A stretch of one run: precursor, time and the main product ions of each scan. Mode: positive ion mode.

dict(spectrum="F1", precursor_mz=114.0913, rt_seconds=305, msms={92.044: 180, 114.090: 1000})

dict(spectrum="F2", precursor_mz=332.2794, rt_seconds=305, msms={107.067: 557, 114.099: 530, 132.105: 565, 149.062: 469, 161.064: 557, 235.124: 417, 274.167: 400, 298.088: 409, 315.098: 452, 332.275: 1000})

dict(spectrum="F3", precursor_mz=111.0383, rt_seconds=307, msms={79.016: 889, 86.999: 944, 87.074: 139, 88.020: 681, 96.010: 1000, 99.015: 931, 99.123: 278, 109.036: 736})

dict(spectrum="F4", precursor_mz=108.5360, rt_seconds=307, msms={89.506: 446, 97.515: 100, 98.510: 1000, 106.401: 81, 108.537: 192})

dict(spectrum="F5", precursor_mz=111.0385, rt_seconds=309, msms={79.018: 352, 88.022: 1000, 91.024: 310, 91.948: 185, 97.027: 310, 97.990: 204, 99.014: 468, 108.021: 296, 109.045: 236, 111.036: 537})

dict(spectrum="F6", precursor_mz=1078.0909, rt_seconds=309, msms={102.065: 487, 133.086: 514, 146.099: 588, 157.084: 1000, 295.690: 385, 720.870: 378, 769.257: 385, 943.223: 439, 952.238: 365, 966.586: 453})

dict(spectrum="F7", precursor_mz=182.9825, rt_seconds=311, msms={81.072: 514, 95.088: 679, 97.969: 578, 99.932: 339, 141.959: 862, 156.133: 605, 156.162: 1000, 159.966: 605, 171.075: 468, 175.002: 339})

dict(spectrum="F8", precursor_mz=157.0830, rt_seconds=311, msms={91.977: 287, 106.993: 398, 157.082: 1000})

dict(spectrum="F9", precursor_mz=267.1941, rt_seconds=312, msms={105.066: 432, 107.085: 549, 131.084: 541, 139.129: 676, 157.027: 450, 184.950: 423, 224.943: 387, 228.237: 333, 249.190: 1000, 250.182: 459})

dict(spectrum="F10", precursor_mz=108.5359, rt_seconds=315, msms={79.016: 415, 88.508: 252, 90.948: 319, 92.826: 148, 97.988: 326, 98.511: 1000})

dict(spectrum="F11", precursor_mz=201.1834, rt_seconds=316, msms={89.963: 427, 99.082: 455, 115.979: 655, 117.091: 482, 134.101: 455, 141.127: 555, 141.931: 455, 146.963: 473, 176.975: 754, 201.182: 1000})

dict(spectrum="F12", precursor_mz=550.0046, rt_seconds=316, msms={89.058: 310, 102.064: 528, 124.080: 625, 131.072: 287, 133.084: 1000, 168.106: 310, 177.116: 417, 287.189: 255, 295.116: 264, 527.978: 273})

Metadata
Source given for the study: Homo sapiens
Instrument: maXis
Run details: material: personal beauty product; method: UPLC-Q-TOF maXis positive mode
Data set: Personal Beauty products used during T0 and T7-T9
